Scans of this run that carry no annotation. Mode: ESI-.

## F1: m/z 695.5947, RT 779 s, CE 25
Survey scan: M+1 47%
<mz>97.917 99.924 115.920 189.223 217.135 301.216 355.158 383.188 411.185 439.217 448.213 611.776 649.638</mz>
<h>0.24 0.25 1.00 0.22 0.23 0.60 0.70 0.62 0.77 0.64 0.21 0.23 0.76</h>

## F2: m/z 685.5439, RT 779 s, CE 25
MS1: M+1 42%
<mz>255.233 283.265 301.204 349.770 390.901 633.432 639.613 643.187</mz>
<h>0.68 0.60 0.14 0.06 0.06 0.06 1.00 0.07</h>

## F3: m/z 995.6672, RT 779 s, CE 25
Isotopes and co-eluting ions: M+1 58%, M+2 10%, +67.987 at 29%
<mz>78.942 110.941 112.985 180.972 301.233 536.953 547.903 724.949 799.669</mz>
<h>0.01 0.02 1.00 0.11 0.03 0.01 0.01 0.01 0.25</h>

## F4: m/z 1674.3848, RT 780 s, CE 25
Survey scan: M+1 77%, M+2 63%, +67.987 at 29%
<mz>78.958 88.851 168.042 199.911 799.670 800.672 859.688</mz>
<h>0.03 0.04 0.04 0.01 1.00 0.03 0.02</h>

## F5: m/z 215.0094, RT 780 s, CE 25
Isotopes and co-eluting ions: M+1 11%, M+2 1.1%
<mz>214.961 215.009 215.128</mz>
<h>0.01 1.00 0.01</h>

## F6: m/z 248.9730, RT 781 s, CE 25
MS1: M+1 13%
<mz>248.911 248.973 249.022 249.035 249.149</mz>
<h>0.01 1.00 0.01 0.01 0.01</h>

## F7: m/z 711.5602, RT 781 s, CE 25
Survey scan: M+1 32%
<mz>110.942 115.020 130.979 281.249 301.209 380.718 534.407 665.628</mz>
<h>0.09 0.35 0.07 0.13 0.09 0.08 0.08 1.00</h>

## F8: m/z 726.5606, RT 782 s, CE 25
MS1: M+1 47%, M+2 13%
<mz>79.059 177.880 219.066 301.198 301.241 680.630 696.513 711.536 726.559</mz>
<h>0.04 0.02 0.04 0.02 0.04 0.03 0.11 1.00 0.51</h>

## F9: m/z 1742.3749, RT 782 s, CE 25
<mz>78.673 78.958 88.963 110.936 112.985 113.988 167.841 168.042 301.224 344.550 799.670 800.513 800.674 859.693 868.650 975.158 1566.613</mz>
<h>0.01 0.02 0.01 0.01 1.00 0.02 0.01 0.02 0.04 0.01 0.34 0.02 0.32 0.03 0.01 0.02 0.01</h>

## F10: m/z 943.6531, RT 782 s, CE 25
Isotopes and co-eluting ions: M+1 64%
<mz>75.940 128.958 129.018 168.042 172.170 239.965 301.236 360.142 799.497 799.670 799.847 821.378</mz>
<h>0.02 0.15 0.09 0.04 0.02 0.02 0.07 0.02 0.04 1.00 0.03 0.02</h>

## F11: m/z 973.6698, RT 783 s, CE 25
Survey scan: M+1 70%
<mz>87.008 89.023 100.932 101.024 113.023 115.920 130.983 133.919 158.976 161.811 301.220 867.641</mz>
<h>0.05 0.07 0.05 0.07 0.05 0.58 0.23 0.05 1.00 0.05 0.04 0.06</h>

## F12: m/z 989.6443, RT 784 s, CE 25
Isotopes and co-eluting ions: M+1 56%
<mz>78.002 118.965 139.062 144.951 146.960 174.955 199.777 247.187 301.216 628.429</mz>
<h>0.02 0.04 0.02 0.02 0.30 1.00 0.02 0.02 0.06 0.02</h>

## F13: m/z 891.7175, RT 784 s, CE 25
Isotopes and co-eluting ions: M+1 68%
<mz>78.958 146.912 168.042 183.939 215.857 301.233 401.253 831.699 831.879</mz>
<h>0.09 0.03 0.18 0.03 0.04 0.12 0.03 1.00 0.06</h>

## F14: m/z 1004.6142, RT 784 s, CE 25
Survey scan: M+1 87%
<mz>78.958 145.941 189.930 190.013 223.975 246.206 267.968 301.211 660.354 898.585 944.590</mz>
<h>0.16 0.13 0.14 0.10 0.12 0.07 1.00 0.10 0.37 0.29 0.21</h>

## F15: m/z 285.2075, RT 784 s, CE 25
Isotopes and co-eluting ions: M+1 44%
<mz>75.007 110.938 285.207</mz>
<h>0.26 0.09 1.00</h>

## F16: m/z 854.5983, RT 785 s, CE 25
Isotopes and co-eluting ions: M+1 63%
<mz>158.849 168.044 224.069 259.243 283.264 301.218 303.233 442.432 508.341 545.713 646.606 661.028 794.572 802.681 808.667</mz>
<h>0.03 0.04 0.03 0.08 0.38 0.05 1.00 0.03 0.10 0.03 0.05 0.03 0.73 0.06 0.07</h>

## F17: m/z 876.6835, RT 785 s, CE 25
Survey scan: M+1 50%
<mz>209.827 301.215 303.236 327.234 799.669 876.682</mz>
<h>0.07 0.19 0.09 0.12 1.00 0.43</h>

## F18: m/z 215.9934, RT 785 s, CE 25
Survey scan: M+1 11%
<mz>144.008 215.993</mz>
<h>0.02 1.00</h>

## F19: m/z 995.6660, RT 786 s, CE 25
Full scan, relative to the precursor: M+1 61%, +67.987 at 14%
<mz>112.985 180.972 301.204 301.237 487.858 799.670 849.705</mz>
<h>1.00 0.11 0.01 0.02 0.01 0.23 0.01</h>

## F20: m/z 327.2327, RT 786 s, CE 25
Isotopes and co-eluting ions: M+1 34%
<mz>75.008 197.210 229.199 229.779 283.241 301.214</mz>
<h>0.42 0.32 0.32 0.47 1.00 0.32</h>

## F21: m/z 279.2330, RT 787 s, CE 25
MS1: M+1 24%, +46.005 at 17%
<mz>279.126 279.161 279.203 279.233</mz>
<h>0.03 0.07 0.02 1.00</h>

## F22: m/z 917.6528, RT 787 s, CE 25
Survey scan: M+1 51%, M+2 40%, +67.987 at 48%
<mz>102.956 155.872 168.046 263.830 301.236 315.060 694.755 799.662</mz>
<h>1.00 0.05 0.04 0.04 0.14 0.05 0.04 0.33</h>

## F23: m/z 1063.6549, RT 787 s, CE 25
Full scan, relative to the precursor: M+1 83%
<mz>112.985 180.972 197.220 231.276 248.960 253.881 333.322 351.854 799.666</mz>
<h>1.00 0.15 0.03 0.02 0.09 0.02 0.02 0.03 0.04</h>

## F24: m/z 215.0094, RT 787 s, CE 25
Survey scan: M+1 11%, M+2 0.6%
<mz>214.960 215.009 215.128</mz>
<h>0.01 1.00 0.01</h>

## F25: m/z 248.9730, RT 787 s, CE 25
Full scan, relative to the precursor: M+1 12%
<mz>112.985 248.973</mz>
<h>0.01 1.00</h>

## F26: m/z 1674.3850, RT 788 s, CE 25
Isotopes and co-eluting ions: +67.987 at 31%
<mz>78.958 88.851 168.042 199.911 799.670 800.667 859.688</mz>
<h>0.02 0.04 0.04 0.01 1.00 0.03 0.02</h>

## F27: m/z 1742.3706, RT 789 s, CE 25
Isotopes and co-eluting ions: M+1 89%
<mz>85.168 100.149 104.323 112.985 121.206 168.042 184.955 188.354 247.960 251.370 301.219 440.243 553.330 608.256 799.669 869.562</mz>
<h>0.03 0.03 0.03 1.00 0.03 0.04 0.04 0.03 0.03 0.03 0.10 0.04 0.03 0.04 0.62 0.04</h>

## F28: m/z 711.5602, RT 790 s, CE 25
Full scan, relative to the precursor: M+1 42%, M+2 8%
<mz>89.024 281.249 283.263 301.213 340.287 456.299 665.628</mz>
<h>0.09 0.15 0.09 0.11 0.09 0.09 1.00</h>

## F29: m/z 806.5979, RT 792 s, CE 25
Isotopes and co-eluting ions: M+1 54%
<mz>99.925 100.933 115.920 116.927 158.975 255.233 281.249 301.225 303.233 628.526 746.572 760.611</mz>
<h>0.03 0.10 1.00 0.02 0.78 0.03 0.01 0.02 0.02 0.02 0.02 0.01</h>

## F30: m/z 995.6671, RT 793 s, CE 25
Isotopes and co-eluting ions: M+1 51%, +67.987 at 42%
<mz>112.985 148.028 152.088 180.972 188.846 265.827 301.195 301.236 791.545 799.670</mz>
<h>1.00 0.01 0.01 0.12 0.01 0.01 0.02 0.03 0.01 0.20</h>

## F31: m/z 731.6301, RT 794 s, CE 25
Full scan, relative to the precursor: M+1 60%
<mz>80.916 82.953 83.024 84.008 197.232 237.222 263.238 301.198 301.232 390.375 444.943 616.604 646.616</mz>
<h>0.03 0.04 0.15 1.00 0.02 0.02 0.03 0.02 0.06 0.07 0.02 0.03 0.40</h>

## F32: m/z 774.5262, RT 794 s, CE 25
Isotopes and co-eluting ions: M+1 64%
<mz>83.049 107.876 126.904 127.039 301.224 311.294 337.050 536.375</mz>
<h>0.03 0.03 1.00 0.11 0.03 0.05 0.03 0.03</h>

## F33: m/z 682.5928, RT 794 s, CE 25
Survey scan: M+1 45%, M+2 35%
<mz>130.065 420.789 422.066 474.418 501.919 636.593 682.593</mz>
<h>0.39 0.43 0.48 0.41 0.39 0.58 1.00</h>

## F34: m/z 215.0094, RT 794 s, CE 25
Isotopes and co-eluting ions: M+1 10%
<mz>214.960 215.009 215.128</mz>
<h>0.01 1.00 0.01</h>

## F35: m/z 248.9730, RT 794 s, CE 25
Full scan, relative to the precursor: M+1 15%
<mz>112.985 248.973</mz>
<h>0.08 1.00</h>

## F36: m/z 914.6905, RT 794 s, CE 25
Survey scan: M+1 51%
<mz>75.977 92.908 94.963 109.065 112.985 140.180 168.041 265.149 266.151 267.147 279.233 301.212 367.358 572.577 592.439 854.665</mz>
<h>0.01 0.01 0.02 0.01 0.06 0.01 0.02 0.06 0.03 0.02 1.00 0.03 0.38 0.02 0.03 0.63</h>

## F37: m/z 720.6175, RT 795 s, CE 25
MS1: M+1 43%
<mz>106.132 110.949 121.896 301.230 674.608 677.987 700.198</mz>
<h>0.09 0.09 0.09 0.35 1.00 0.09 0.10</h>

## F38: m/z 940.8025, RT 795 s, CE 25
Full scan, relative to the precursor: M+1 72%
<mz>94.019 97.004 107.877 112.985 130.129 148.040 194.866 220.148 221.154 236.105 293.176 301.226 460.830 769.426 880.669</mz>
<h>0.04 0.03 0.03 0.04 0.03 0.03 0.03 0.09 0.55 0.96 1.00 0.17 0.03 0.03 0.04</h>

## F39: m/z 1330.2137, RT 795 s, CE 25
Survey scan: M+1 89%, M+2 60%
<mz>301.234 510.312 536.339 682.590 724.563 910.977 954.782</mz>
<h>1.00 0.18 0.17 0.56 0.23 0.21 0.20</h>

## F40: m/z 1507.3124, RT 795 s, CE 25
<mz>78.958 81.077 86.764 88.852 90.153 91.812 113.428 144.900 168.042 172.025 216.999 301.210 350.392 699.007 799.670 800.674 937.370 964.421</mz>
<h>0.05 0.04 0.03 0.04 0.04 0.04 0.04 0.05 0.06 0.04 0.04 0.12 0.04 0.04 1.00 0.95 0.05 0.04</h>

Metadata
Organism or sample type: Mus musculus
MS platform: Thermo Q Exactive Plus Orbitrap
Material: liver
Treatment: 24 h fasting then N-acetylcysteine
Time: 3 h NAC
Method: negative mode, reversed phase C18
Genotype: wild type
Run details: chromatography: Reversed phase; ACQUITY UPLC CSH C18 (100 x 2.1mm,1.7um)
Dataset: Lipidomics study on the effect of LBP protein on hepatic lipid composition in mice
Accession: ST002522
